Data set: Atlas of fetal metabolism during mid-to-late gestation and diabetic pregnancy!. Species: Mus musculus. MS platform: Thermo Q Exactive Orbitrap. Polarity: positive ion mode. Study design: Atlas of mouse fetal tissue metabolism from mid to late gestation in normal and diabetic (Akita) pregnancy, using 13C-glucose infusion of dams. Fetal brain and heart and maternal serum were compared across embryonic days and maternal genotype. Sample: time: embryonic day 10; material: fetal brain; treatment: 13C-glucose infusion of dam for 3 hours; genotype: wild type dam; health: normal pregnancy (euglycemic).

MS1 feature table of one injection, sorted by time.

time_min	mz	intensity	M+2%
5.22	261.1433	2.8e5	-
5.22	218.1129	5.0e4	-
5.22	162.1119	4.6e4	-
5.22	119.0701	4.5e4	-
5.22	201.0419	4.4e4	-
5.22	205.0861	4.3e4	-
5.22	428.0789	4.2e4	-
5.22	134.1119	4.0e4	-
5.22	431.0627	4.0e4	-
5.22	450.0942	3.6e4	-
5.22	418.1623	3.6e4	-
5.22	329.0034	3.3e4	-
5.22	308.1438	3.0e4	-
5.22	512.0970	2.9e4	-
5.22	538.0935	2.9e4	-
5.22	245.1597	2.9e4	-
5.22	461.1874	2.7e4	-
5.22	196.0797	2.6e4	-
5.22	509.0401	2.4e4	-
5.22	623.1203	2.4e4	-
5.22	101.0597	2.4e4	-
5.22	182.0476	2.4e4	-
5.22	353.1901	2.0e4	-
5.22	634.1641	1.9e4	-
5.27	295.1276	2.0e5	-
5.27	116.1070	1.3e5	-
5.27	371.1561	1.3e5	-
5.27	445.0592	1.1e5	-
5.27	279.0284	8.6e4	-
5.27	645.1041	7.9e4	-
5.27	301.0101	5.6e4	-
5.27	656.1461	5.0e4	-
5.27	168.0682	3.6e4	-
5.27	308.0897	3.6e4	-
5.27	501.0545	3.3e4	-
5.27	382.0913	3.1e4	-
5.27	192.0496	2.9e4	-
5.27	410.1220	2.9e4	-
5.27	667.0840	2.6e4	-
5.27	322.0510	2.4e4	-
5.27	527.0504	2.2e4	-
5.27	409.0814	2.2e4	-
5.27	215.1381	2.2e4	-
5.27	141.1129	2.1e4	-
5.27	838.1984	2.1e4	-
5.27	706.5347	1.9e4	-
5.27	362.0840	1.8e4	-
5.27	146.0265	1.7e4	-
5.27	149.1168	1.5e4	-
5.32	194.0475	2.8e5	-
5.32	212.1038	1.0e5	-
5.32	239.0071	1.0e5	-
5.32	212.1237	8.9e4	-
5.32	134.0999	6.3e4	-
5.32	201.0215	5.3e4	-
5.32	212.0112	4.7e4	-
5.32	134.1225	4.4e4	-
5.32	232.0933	4.1e4	-
5.32	412.1379	3.8e4	-
5.32	199.0627	3.0e4	-
5.32	380.1896	2.6e4	-
5.32	167.0446	2.4e4	-
5.32	230.1127	2.3e4	-
5.32	160.0600	2.3e4	-
5.32	201.1276	2.2e4	-
5.32	178.1068	2.1e4	-
5.32	165.0305	2.0e4	-
5.32	154.1068	1.7e4	-
5.32	461.0329	1.6e4	-
5.37	222.0963	1.9e5	-
5.37	444.1357	1.8e5	-
5.37	212.0617	1.7e5	-
5.37	212.1112	1.6e5	-
5.37	348.1402	1.2e5	-
5.37	455.1786	1.0e5	-
5.37	258.1185	9.2e4	-
5.37	158.0442	7.3e4	-
5.37	244.1168	3.0e4	-
5.37	816.2172	2.8e4	-
5.37	134.1586	2.7e4	-
5.37	325.1591	2.4e4	-
5.37	260.0687	2.4e4	-
5.37	214.1186	2.3e4	-
5.37	215.1018	2.1e4	-
5.37	174.0755	2.0e4	-
5.37	135.1141	2.0e4	-
5.37	141.0540	1.6e4	-
5.37	224.1273	1.5e4	-
5.37	215.1744	1.5e4	-
5.37	217.1788	1.5e4	-
5.42	212.1296	1.7e5	-
5.42	204.0860	1.3e5	-
5.42	396.1069	8.2e4	-
5.42	224.1120	7.6e4	-
5.42	487.1763	7.0e4	-
5.42	422.1031	4.8e4	-
5.42	134.1351	4.7e4	-
5.42	359.1829	4.4e4	-
5.42	206.1380	4.3e4	-
5.42	529.2163	4.2e4	-
